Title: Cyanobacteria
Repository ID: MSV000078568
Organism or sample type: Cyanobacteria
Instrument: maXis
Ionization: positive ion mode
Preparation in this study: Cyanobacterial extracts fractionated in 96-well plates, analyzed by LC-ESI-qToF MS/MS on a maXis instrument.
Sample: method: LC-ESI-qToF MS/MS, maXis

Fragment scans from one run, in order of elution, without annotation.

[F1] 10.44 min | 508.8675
big peaks, >50%:
508.8693
small peaks, <15%:
122.1622 227.0808 259.2063 273.9528 325.0774 412.3209 441.5380 449.5075 471.3596 477.5025 478.1202 490.8004 506.8358

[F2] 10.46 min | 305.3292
big peaks, >50%:
305.3285
small peaks, <15%:
155.9055 167.1279 187.1621 219.0313 239.0396 250.1115 303.2754 303.3490

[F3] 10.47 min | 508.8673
big peaks, >50%:
508.8680
small peaks, <15%:
200.2244 371.3757 381.4084 404.3668 429.4260 439.2092 441.5383 461.3689 471.3752 476.0729 495.6664 506.6062 507.0912

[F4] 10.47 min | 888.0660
big peaks, >50%:
888.0651
mid-size peaks, 15-50%:
227.0783 886.0526
small peaks, <15%:
233.2838 240.0926 244.0774 299.0341 299.0857 337.1096 431.1540 484.5732 575.6111 586.8085 885.8214

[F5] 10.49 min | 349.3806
big peaks, >50%:
160.2103 214.0595 237.0403 253.8702 309.2769 347.3183 347.3987

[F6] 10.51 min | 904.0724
big peaks, >50%:
227.0524 575.5228 661.5927
mid-size peaks, 15-50%:
159.0363 363.0902 431.1075 487.4659 515.4741 576.5236 625.5854 635.1643 662.6014 703.1818 901.9694

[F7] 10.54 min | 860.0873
big peaks, >50%:
441.4395
mid-size peaks, 15-50%:
227.0255 442.4424 443.4458 522.7693 523.7719
small peaks, <15%:
135.0470 244.0291 315.2573 349.0586 363.0486 439.3474 444.0058 703.0924

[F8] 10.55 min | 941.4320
big peaks, >50%:
522.7659 523.7696
small peaks, <15%:
227.0233 244.0209 266.0461 363.0477 431.0559 448.0587 500.0643 522.5233 635.0674 660.6884 762.5798 771.0900

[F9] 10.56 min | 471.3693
big peaks, >50%:
172.1712 266.0466 469.4451 469.5385
mid-size peaks, 15-50%:
116.0933 227.0247 232.2061 268.1175 286.1277 320.9710 338.2480 387.3300 444.3964 469.4046

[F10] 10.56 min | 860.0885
big peaks, >50%:
441.4413
mid-size peaks, 15-50%:
442.4444 522.7634
small peaks, <15%:
227.0249 252.9654 271.0835 296.9684 313.0178 315.2617 320.9639 343.9330 375.2623 443.4711 471.2550

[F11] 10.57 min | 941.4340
big peaks, >50%:
522.7662
mid-size peaks, 15-50%:
227.0239 523.7683 524.7800
small peaks, <15%:
244.0170 266.0502 400.0820 519.4220 520.7561 521.7192 587.4545 711.0616 838.5814 938.9095

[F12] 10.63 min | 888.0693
big peaks, >50%:
227.0542 469.5076 575.5397 827.9210 855.9333 885.9577
mid-size peaks, 15-50%:
135.0649 295.0661 441.5040 469.5409 515.4745 516.4924 593.5483 835.1799

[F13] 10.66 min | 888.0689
big peaks, >50%:
469.4194 469.4444 515.3842 575.4142 593.4272 827.7814 828.7841 885.7893
mid-size peaks, 15-50%:
441.4154 459.3441 469.4272 547.4026 576.4226 855.7502

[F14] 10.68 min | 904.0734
big peaks, >50%:
575.4547 661.5199
mid-size peaks, 15-50%:
473.3882 515.4127 576.4574 662.5232
small peaks, <15%:
459.3695 487.4066 516.4166 577.4697 593.4708 660.5161 663.5267 703.0939

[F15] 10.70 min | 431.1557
big peaks, >50%:
227.0300
mid-size peaks, 15-50%:
159.0190 429.4619
small peaks, <15%:
91.0109 160.0511 227.1571 229.0323 254.0894 265.1596 295.0372 297.3727 353.3925 428.4379 429.3263

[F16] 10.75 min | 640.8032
big peaks, >50%:
108.0097 115.1510 227.0317 272.2905 431.1031 442.4681 448.0569 468.4376 471.2748 505.1285 507.0579 507.3153 637.6183 638.1960

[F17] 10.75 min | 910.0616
big peaks, >50%:
227.0341 905.8951
mid-size peaks, 15-50%:
244.0322 363.0611 431.0706 494.7400 516.4231 520.4239 576.4713 577.4836 578.4822 662.5483 663.5468 906.8954

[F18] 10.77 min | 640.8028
big peaks, >50%:
283.3122
mid-size peaks, 15-50%:
225.1497 272.2452 439.0385 471.1854 474.8988 483.3782 502.9866 505.0592 569.0526 569.4024 587.4482 607.9845 638.5776

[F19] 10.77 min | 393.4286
big peaks, >50%:
149.0479 158.9881 225.2261 362.2571 391.1721 391.3150
mid-size peaks, 15-50%:
175.0170 265.0644 271.2285 287.1376 326.2939 331.7433 377.2924 390.2478

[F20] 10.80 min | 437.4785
big peaks, >50%:
131.0358 148.1301 149.0664 173.1697 185.9554 233.0594 235.0991 270.2493 309.1825 371.2885 399.3444 402.8697 420.1405 434.3873

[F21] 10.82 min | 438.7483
big peaks, >50%:
315.2989 371.3306
mid-size peaks, 15-50%:
49.8989 133.1383 159.0378 174.1569 179.8807 185.2039 234.0806 301.0984 302.0522 315.2487 317.3012 322.2296

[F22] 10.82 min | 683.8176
big peaks, >50%:
192.0166 227.0544 244.0580 257.2190 328.0566 405.3133 431.1103 443.0917 480.7888 499.1380 551.4658 648.7076 669.1530 682.3034

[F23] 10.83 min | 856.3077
big peaks, >50%:
441.4964
mid-size peaks, 15-50%:
438.7019 442.4993
small peaks, <15%:
135.0688 159.0352 227.0512 266.0868 315.2996 363.0835 433.1828 439.7030 443.5041 448.1029 583.2335

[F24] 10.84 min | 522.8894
big peaks, >50%:
159.0147 371.2795 439.2975 441.4304 442.4372 456.4548 488.4612 520.7448 522.8824
mid-size peaks, 15-50%:
87.0468 184.9493 322.9634 519.9700 520.5010

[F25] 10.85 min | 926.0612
big peaks, >50%:
683.4951
mid-size peaks, 15-50%:
227.0244 508.7380 684.4966
small peaks, <15%:
159.0136 243.0023 509.7448 522.7625 528.3829 540.4174 542.3935 597.4289 908.8197 909.8263

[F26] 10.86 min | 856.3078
big peaks, >50%:
441.4372
mid-size peaks, 15-50%:
442.4371
small peaks, <15%:
227.0200 244.0120 315.2646 329.3461 363.0421 365.0488 443.4463 557.0236 567.0682 584.0633 649.6306 853.8689

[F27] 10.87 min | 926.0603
big peaks, >50%:
597.3688 683.4191
mid-size peaks, 15-50%:
508.6822 539.3520 684.4203 908.7185 922.1877
small peaks, <15%:
226.9950 510.6739 515.3353 527.3118 598.3682 613.3608 893.7043

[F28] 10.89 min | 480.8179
big peaks, >50%:
441.3791
mid-size peaks, 15-50%:
442.3825
small peaks, <15%:
141.1843 191.0051 247.2554 313.3562 318.3384 343.9238 374.4108 393.2841 442.0667 477.3957 478.3796 478.9014

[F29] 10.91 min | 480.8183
big peaks, >50%:
441.4584
mid-size peaks, 15-50%:
442.4584
small peaks, <15%:
145.1528 176.0160 244.0301 271.2420 413.3730 433.4964 438.3947 443.4660 446.0226 447.4105 478.3387 478.4804

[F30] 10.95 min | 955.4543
big peaks, >50%:
522.8868
mid-size peaks, 15-50%:
227.0764 523.8924
small peaks, <15%:
296.1505 306.1686 341.3651 356.2155 363.1228 388.4557 422.1579 431.1527 475.1833 524.9003 788.2626

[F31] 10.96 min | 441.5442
big peaks, >50%:
438.7486 439.7531
small peaks, <15%:
293.3285 308.0763 314.1557 315.3285 333.1715 371.3674 395.3143 399.4758 438.4831 439.3617 439.5134 439.8935

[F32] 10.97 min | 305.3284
big peaks, >50%:
305.3284
small peaks, <15%:
220.1136 220.1402 235.1263 248.2676 303.2770 303.3086

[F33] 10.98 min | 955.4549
big peaks, >50%:
522.8909
mid-size peaks, 15-50%:
227.0803 523.8921 524.8885
small peaks, <15%:
271.1308 311.2771 431.1532 515.1038 536.9282 587.8745 613.1929 703.2557 720.2581 743.5257

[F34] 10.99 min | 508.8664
big peaks, >50%:
227.0818 441.5255
mid-size peaks, 15-50%:
69.0710 155.1539 172.2090 243.2457 305.3157 337.3060 422.3515 438.4642 442.5263 443.5275 471.3542 477.0379

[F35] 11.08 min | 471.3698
big peaks, >50%:
172.1804
mid-size peaks, 15-50%:
116.0949 227.0365 266.0632 271.0816 286.1425 351.3331 355.4215 403.3527 468.4791 468.9791 469.4185 469.4755 469.5679

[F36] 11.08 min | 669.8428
big peaks, >50%:
227.0389 402.1188 431.0783 533.0959 635.1268 666.8608 667.6719
mid-size peaks, 15-50%:
150.1850 159.0256 173.2244 295.0463 337.2848 380.0608 402.0857

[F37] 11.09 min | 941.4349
big peaks, >50%:
522.7991
mid-size peaks, 15-50%:
227.0401 508.7779 523.8049
small peaks, <15%:
159.0348 266.0608 381.3381 431.0949 509.7784 661.6042 699.5332 771.1473 839.1625 937.9136

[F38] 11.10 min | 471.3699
big peaks, >50%:
172.1727 266.0555 469.4466 469.4776 469.5475
mid-size peaks, 15-50%:
116.0936 130.0365 173.1767 202.0446 250.0584 291.9826 359.9871 395.8585 468.9593

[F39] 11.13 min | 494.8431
big peaks, >50%:
227.0667 455.5439
mid-size peaks, 15-50%:
363.1068 426.3568 456.5456 492.5580
small peaks, <15%:
159.0420 232.2579 329.3770 357.3326 437.4788 455.3607 457.5408 463.5322

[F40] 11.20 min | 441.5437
big peaks, >50%:
438.7190
mid-size peaks, 15-50%:
371.3424 439.7209
small peaks, <15%:
121.1199 130.0566 217.2027 372.3460 373.3989 375.3086 392.8807 407.4736 437.4619 438.4594 439.4437

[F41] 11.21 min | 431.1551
big peaks, >50%:
227.0622
mid-size peaks, 15-50%:
149.0957 159.0423 228.0676
small peaks, <15%:
131.1322 160.0437 184.9748 207.1968 230.0660 261.2618 349.2392 428.4989 429.4240 429.4935

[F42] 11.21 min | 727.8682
big peaks, >50%:
227.0626 253.0041 383.4129 474.5025 686.7719
mid-size peaks, 15-50%:
217.0414 302.3636 321.0143 337.0932 365.3294 612.2237 685.7786 724.9843 725.8995

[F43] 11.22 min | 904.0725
big peaks, >50%:
575.5463 661.6252
mid-size peaks, 15-50%:
515.4951 576.5500 662.6286
small peaks, <15%:
473.4646 487.4851 516.4991 547.5377 577.5538 593.5625 660.6166 663.6339 871.9618

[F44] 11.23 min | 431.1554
big peaks, >50%:
227.0607
mid-size peaks, 15-50%:
159.0394
small peaks, <15%:
163.1598 177.0500 249.0904 289.2588 295.0843 345.3149 361.4138 363.0995 366.1505 415.4648 427.4670 429.5258

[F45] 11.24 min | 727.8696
big peaks, >50%:
227.0607 346.3029 685.7653
mid-size peaks, 15-50%:
96.1341 265.2972 372.3450 386.3750 431.1102 455.3199 577.2173 661.1492 698.7657 725.0037 725.7715

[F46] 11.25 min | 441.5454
big peaks, >50%:
438.6988 439.7025
small peaks, <15%:
200.9541 218.1710 241.2167 315.2918 371.3298 371.3907 373.3289 390.3514 405.1657 421.1660 439.4317 439.9813

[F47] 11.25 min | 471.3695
big peaks, >50%:
469.5365
mid-size peaks, 15-50%:
116.1042 172.1921
small peaks, <15%:
159.0390 160.0394 174.1948 184.9803 208.1691 245.1110 259.2250 286.1621 314.3140 341.2307 469.0073

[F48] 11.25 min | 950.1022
big peaks, >50%:
227.0517 478.4576 503.4705 520.4788 534.5037 535.5022 594.5396 873.9481
mid-size peaks, 15-50%:
380.1032 480.4731 566.5490 593.5462 652.5969 681.5964

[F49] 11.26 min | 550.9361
big peaks, >50%:
130.0487 150.1966 164.1828 199.1360 205.2134 313.1368 329.2841 415.1884 464.7223 470.5557 481.4734 492.7878 497.4940 548.6625

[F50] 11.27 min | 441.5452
big peaks, >50%:
438.7005 439.7038
small peaks, <15%:
136.1370 174.1930 227.0517 275.2188 305.2620 372.3662 377.1119 399.4260 432.9533 438.4426 439.4354 439.9832

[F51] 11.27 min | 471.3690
big peaks, >50%:
469.5392
mid-size peaks, 15-50%:
172.1934 266.0823
small peaks, <15%:
116.1032 199.1060 227.0516 303.2592 404.3468 427.2501 451.6973 453.7380 453.9882 468.5484 469.0057

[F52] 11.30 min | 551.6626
big peaks, >50%:
210.2289 481.4776 505.5754 548.6642 549.1179 549.6503
mid-size peaks, 15-50%:
201.1257 203.1996 229.2053 387.3462 395.0761 519.0829 549.5159 549.6166

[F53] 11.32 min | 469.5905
big peaks, >50%:
172.1933 266.0853
mid-size peaks, 15-50%:
116.1070 159.0367 227.0527 254.2569 267.0878 285.3409 286.1641 313.2457 466.5332 466.7504 467.3004 467.4691

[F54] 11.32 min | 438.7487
big peaks, >50%:
136.1796 182.1702 201.1622 217.0197 301.1036 371.3285 401.4613 436.2165 436.3869 436.4284
mid-size peaks, 15-50%:
235.1021 261.0089 340.3343 436.4919

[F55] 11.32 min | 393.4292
big peaks, >50%:
159.0356 195.2095 211.1009 223.2104 227.0523 244.0616 295.1038 325.2198 325.3095 327.0885 329.3922 341.6865 390.4262 391.3139

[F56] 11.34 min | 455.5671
big peaks, >50%:
452.7275 453.5070
mid-size peaks, 15-50%:
202.1756 275.2355 300.1452 301.1009 315.2972 386.4161 414.4529 437.7034 439.4536 453.4282 453.7269 453.9827

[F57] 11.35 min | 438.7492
big peaks, >50%:
371.3308
mid-size peaks, 15-50%:
150.1949 164.9867 173.1546 189.2000 212.1593 233.0930 249.2104 315.2936 352.2819 353.2911 369.3200 372.3344 372.7467

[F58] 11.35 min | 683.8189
big peaks, >50%:
227.0546 532.5953 664.7482
mid-size peaks, 15-50%:
177.1920 189.1015 257.0842 413.4165 484.5514 507.5204 573.7743 598.6041 615.1236 665.7604 680.9557

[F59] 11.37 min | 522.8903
big peaks, >50%:
389.0301 455.4875 455.5193 519.5931 519.7966 520.6622 520.8077 520.8229
mid-size peaks, 15-50%:
444.5226 446.8415 474.8747 515.0471 520.5727 521.0701

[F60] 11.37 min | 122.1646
big peaks, >50%:
106.1140 107.1225
mid-size peaks, 15-50%:
104.0086 120.1425
small peaks, <15%:
94.1041 108.1163

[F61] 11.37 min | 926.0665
big peaks, >50%:
227.0585 494.7963 922.4327
mid-size peaks, 15-50%:
244.0560 266.0849 495.8005 527.4491 552.5112 627.5422 628.5491 683.6007 684.6156 907.9697 908.9595

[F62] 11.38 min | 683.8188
big peaks, >50%:
150.1981 156.1521 159.0398 227.0622 243.0394 251.3046 346.1665 351.3133 363.0978 380.1098 431.1364 431.1653 529.7052 681.8854

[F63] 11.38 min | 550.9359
big peaks, >50%:
227.0563 266.0899 481.4892 482.4972 548.6225
mid-size peaks, 15-50%:
122.1517 150.1957 288.2826 402.1237 481.5893 483.5345 492.7900 493.7973 543.6313

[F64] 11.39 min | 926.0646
big peaks, >50%:
494.8027 555.5010 627.5614 683.6144
mid-size peaks, 15-50%:
244.0611 380.1009 495.8042 539.5004 551.5035 552.5164 553.5153 658.5936 684.6323 720.1932

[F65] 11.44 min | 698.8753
big peaks, >50%:
227.0582 431.1168 567.1512
mid-size peaks, 15-50%:
108.0196 244.0653 295.0790 363.0958 397.0978 423.4628 499.1363 527.5482 636.1399 696.8524 696.9872

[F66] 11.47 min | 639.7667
big peaks, >50%:
161.0435 227.0621 229.0650 431.1105 569.5831 574.7938 637.7903 637.8727
mid-size peaks, 15-50%:
159.0363 464.7262 506.1041 573.6219 606.6990 638.2593

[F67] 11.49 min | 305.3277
big peaks, >50%:
303.2680 303.3138
mid-size peaks, 15-50%:
119.0477

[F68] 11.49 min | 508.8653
big peaks, >50%:
441.4836 469.5306 506.5592 506.7794
mid-size peaks, 15-50%:
135.0636 136.1620 229.2349 282.2424 288.2818 305.1094 373.4495 436.3915 439.3384 470.4398

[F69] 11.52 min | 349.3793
big peaks, >50%:
102.1329 143.1431 162.1531 198.0585 241.1600 305.2797 310.1105 311.2679 347.3422 347.3685 347.4098

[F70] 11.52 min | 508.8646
big peaks, >50%:
441.4854
mid-size peaks, 15-50%:
184.9582 192.2378 215.1883 261.2364 268.1318 271.0986 314.3474 350.3234 375.0392 437.4979 470.5216 471.3103 493.7605

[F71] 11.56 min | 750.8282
big peaks, >50%:
709.7180 711.7195
mid-size peaks, 15-50%:
710.7209 712.7250
small peaks, <15%:
159.0422 227.0571 266.0824 363.1027 465.3822 499.1483 683.7700 693.6757 694.6905 749.2180

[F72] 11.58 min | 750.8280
big peaks, >50%:
709.7225 710.7257 711.7195
mid-size peaks, 15-50%:
712.7240
small peaks, <15%:
219.0260 227.0594 271.1081 448.1162 599.6937 693.6931 694.6729 713.7312 747.8658 749.2210

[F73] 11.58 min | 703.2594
big peaks, >50%:
227.0603 431.1201
mid-size peaks, 15-50%:
159.0406 295.0804 363.1016 499.1389 567.1639 699.8190 700.3282
small peaks, <15%:
163.0802 377.3709 489.1235 528.5364 700.9197

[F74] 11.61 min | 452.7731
big peaks, >50%:
209.1348 227.0634 233.0860 236.2675 251.1743 385.3617 387.2827 410.4661 429.5054 431.1277 448.2346 450.5336 450.9561

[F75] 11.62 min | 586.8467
big peaks, >50%:
227.0581
mid-size peaks, 15-50%:
173.1571 244.0546 312.0735 363.1003 376.3142 380.1005 431.1177 448.1120 510.5813 583.5758 583.7487 584.6495 584.9964

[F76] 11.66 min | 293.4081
big peaks, >50%:
91.0170 159.0437 221.2213 227.0584 232.2472 244.0663

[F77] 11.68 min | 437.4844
big peaks, >50%:
250.3122 331.3058 435.4198 435.4837
mid-size peaks, 15-50%:
185.9763 315.3060 324.0762 333.3372 357.3105 371.3344 372.3228 372.3497 397.8856 399.3914

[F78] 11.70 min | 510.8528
big peaks, >50%:
508.8272
mid-size peaks, 15-50%:
441.5076
small peaks, <15%:
130.0499 140.1488 227.0677 312.0826 332.9501 345.4174 372.3553 454.0025 469.5404 492.8022 508.0471 508.5658

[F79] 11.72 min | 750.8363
big peaks, >50%:
709.7216
mid-size peaks, 15-50%:
710.7258 711.7224 712.7250
small peaks, <15%:
653.6343 693.6818 694.6829 695.6829 713.7297

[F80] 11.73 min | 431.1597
big peaks, >50%:
227.0591
mid-size peaks, 15-50%:
159.0394 429.5242
small peaks, <15%:
157.1263 176.0344 185.9848 201.0690 228.0659 240.2962 275.2473 360.1454 366.3006 398.8833 429.4526

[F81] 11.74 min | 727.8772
big peaks, >50%:
139.1302 313.1126 431.1129 460.1274 481.3769 516.1602 685.7615 691.1269
mid-size peaks, 15-50%:
147.1889 217.0238 227.0663 250.0357 269.0887 511.0732

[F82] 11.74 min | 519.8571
big peaks, >50%:
517.6221
mid-size peaks, 15-50%:
159.0442 182.0330 301.1169 337.1014 378.2873 405.0273 408.0846 430.4769 447.9626 455.4928 455.5309 517.4767 517.6671

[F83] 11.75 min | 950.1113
big peaks, >50%:
227.0591 534.5136 593.5601 594.5696
mid-size peaks, 15-50%:
503.4850 504.4928 535.4856 565.5189 595.5850 624.5787 652.6068 681.6273 749.7014 948.0291

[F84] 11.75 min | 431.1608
big peaks, >50%:
227.0602
small peaks, <15%:
108.8588 136.1491 149.0952 150.1954 159.0470 196.2535 207.1014 228.0759 295.0842 397.9503 415.4477 428.4847 429.4919

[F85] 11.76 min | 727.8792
big peaks, >50%:
685.7651
mid-size peaks, 15-50%:
160.1970 227.0567 279.1604 315.1056 350.3606 369.2623 421.0890 454.3707 459.2575 479.4321 540.0438 686.7635 726.2201

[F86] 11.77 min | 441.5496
big peaks, >50%:
439.4610 439.7000
mid-size peaks, 15-50%:
165.1697 255.1987 259.2614 309.3685 315.2978 317.3115 331.3372 361.3568 371.3538 372.3486 373.1862 438.6745

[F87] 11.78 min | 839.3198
big peaks, >50%:
227.0624
mid-size peaks, 15-50%:
159.0402 266.0932 363.1015 431.1216 567.1609 635.1924 703.2050
small peaks, <15%:
165.1032 499.1392 680.9099 700.9200 771.2186 772.9283

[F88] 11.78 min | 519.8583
big peaks, >50%:
166.1712 172.2044 227.0544 233.0880 267.0929 303.1316 335.3846 441.5114 444.5222 459.4899 516.7916 517.4750 517.5924 517.6326

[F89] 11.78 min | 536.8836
big peaks, >50%:
266.0881 492.7910
mid-size peaks, 15-50%:
148.0746 227.0666 271.2817 321.0230 330.3129 417.9380 459.1743 471.5110 482.7662 506.8202 512.5841 534.7274

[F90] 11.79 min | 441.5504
big peaks, >50%:
315.3132 438.7191 439.4603 439.7194
mid-size peaks, 15-50%:
108.0157 173.1586 272.2950 275.2484 315.2585 337.3038 371.3405 389.3643 400.4466 438.6776

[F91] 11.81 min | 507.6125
big peaks, >50%:
95.8755 196.2123 198.0731 227.0623 371.3414 437.4516 438.4464 441.5160
mid-size peaks, 15-50%:
199.2287 219.2071 301.1144 439.3598 439.4637 505.0319
